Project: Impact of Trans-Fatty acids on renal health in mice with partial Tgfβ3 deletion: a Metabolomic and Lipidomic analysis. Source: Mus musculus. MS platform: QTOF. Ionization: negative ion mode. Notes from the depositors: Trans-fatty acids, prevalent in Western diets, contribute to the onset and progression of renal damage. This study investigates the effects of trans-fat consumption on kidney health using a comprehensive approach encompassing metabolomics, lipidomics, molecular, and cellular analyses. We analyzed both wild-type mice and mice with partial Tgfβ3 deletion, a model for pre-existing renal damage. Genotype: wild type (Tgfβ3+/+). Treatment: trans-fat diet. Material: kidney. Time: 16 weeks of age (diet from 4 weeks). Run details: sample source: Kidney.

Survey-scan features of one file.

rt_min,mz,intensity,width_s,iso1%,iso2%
25.44,243.889,1.2e3,9,-,-
25.44,295.989,1.2e3,50,-,-
25.44,297.827,1.2e3,99,-,-
25.44,94.981,1.1e3,73,-,-
25.46,188.938,1.9e3,7,-,-
25.46,254.934,1.8e3,22,-,-
25.46,375.951,1.7e3,13,-,-
25.46,129.976,1.6e3,280,-,-
25.46,303.861,1.2e3,26,-,-
25.46,250.983,1.2e3,72,-,-
25.46,97.946,1.1e3,53,-,-
25.46,666.060,1.0e3,10,-,-
25.46,828.093,9.6e2,16,-,-
25.48,312.172,1.4e3,290,-,-
25.48,474.192,1.0e3,52,-,-
25.49,173.909,1.5e3,249,-,-
25.49,533.020,1.2e3,11,-,-
25.49,148.944,1.1e3,21,-,-
25.49,267.934,1.1e3,87,-,-
25.51,154.992,1.0e3,7,-,-
25.51,544.818,1.0e3,77,-,-
25.51,678.791,9.7e2,52,-,-
25.51,229.917,9.7e2,19,-,-
25.53,222.950,1.8e3,298,-,-
25.54,602.793,1.3e3,411,-,-
25.54,269.131,1.1e3,51,-,-
25.54,460.213,1.0e3,59,-,-
25.56,426.969,2.0e3,542,-,-
25.56,378.919,1.9e3,471,-,-
25.56,525.772,1.1e3,76,-,-
25.59,219.951,1.7e3,16,-,-
25.59,56.964,1.3e3,200,-,-
25.59,236.950,1.2e3,8,-,-
25.59,452.848,9.6e2,27,-,-
25.61,70.999,1.6e3,420,-,-
25.61,337.205,1.3e3,249,-,-
25.61,738.765,1.0e3,89,-,-
25.63,781.953,1.3e3,504,-,-
25.63,303.913,1.2e3,33,-,-
25.63,439.816,1.1e3,34,-,-
25.64,950.946,1.1e3,83,-,-
25.64,612.967,1.1e3,46,-,-
25.66,473.284,1.4e3,193,-,-
25.66,742.954,1.2e3,203,-,-
25.66,151.893,1.1e3,41,-,-
25.66,154.991,1.1e3,11,-,-
25.68,196.921,1.0e3,30,-,-
25.69,258.982,1.1e3,95,-,-
25.69,367.901,1.1e3,83,-,-
25.73,181.926,1.3e3,49,-,-
25.73,622.775,1.0e3,8,-,-
25.73,900.948,1.0e3,82,-,-
25.74,290.932,1.2e3,93,-,-
25.76,201.894,1.3e3,120,-,-
25.76,888.117,1.2e3,20,-,-
25.76,556.813,1.1e3,57,-,-
25.78,254.935,1.9e3,10,-,-
25.78,178.977,1.4e3,8,-,-
25.78,592.834,1.2e3,267,-,-
25.78,236.947,1.1e3,33,-,-
25.78,200.986,1.1e3,11,-,-
25.78,666.062,1.1e3,14,-,-
25.79,328.956,1.1e3,14,-,-
25.79,344.861,1.0e3,34,-,-
25.79,838.943,9.6e2,38,-,-
25.81,181.992,1.2e3,62,-,-
25.81,216.871,1.1e3,44,-,-
25.81,439.889,1.1e3,13,-,-
25.83,375.951,1.4e3,16,-,-
25.83,164.837,1.4e3,250,-,-
25.83,607.039,1.2e3,10,-,-
25.83,459.002,1.1e3,39,-,-
25.86,321.892,1.6e3,134,-,-
25.86,542.823,1.4e3,377,-,-
25.88,311.960,1.1e3,6,-,-
25.88,294.882,1.0e3,64,-,-
25.88,217.952,1.0e3,16,-,-
25.89,164.929,2.7e3,681,-,-
25.89,310.930,2.4e3,400,-,-
25.89,233.945,1.3e3,18,-,-
25.89,213.016,1.0e3,10,-,-
25.89,393.171,1.0e3,34,-,-
25.93,188.947,2.2e3,50,-,-
25.94,178.977,1.5e3,10,-,-
25.94,476.830,1.5e3,467,-,-
25.94,269.131,1.2e3,50,-,-
25.96,489.827,1.3e3,145,-,-
25.96,372.900,1.3e3,266,-,-
25.96,365.889,9.8e2,28,-,-
25.96,61.989,9.6e2,24,-,-
25.98,188.933,2.5e3,50,-,-
25.98,550.973,1.5e3,169,-,-
25.98,266.151,1.2e3,69,-,-
25.98,445.831,1.0e3,51,-,-
25.99,712.958,1.2e3,105,-,-
25.99,229.917,1.1e3,25,-,-
25.99,246.935,1.1e3,47,-,-
26.01,692.957,1.4e3,303,-,-
26.01,94.981,1.1e3,29,-,-
26.01,150.913,1.0e3,10,-,-
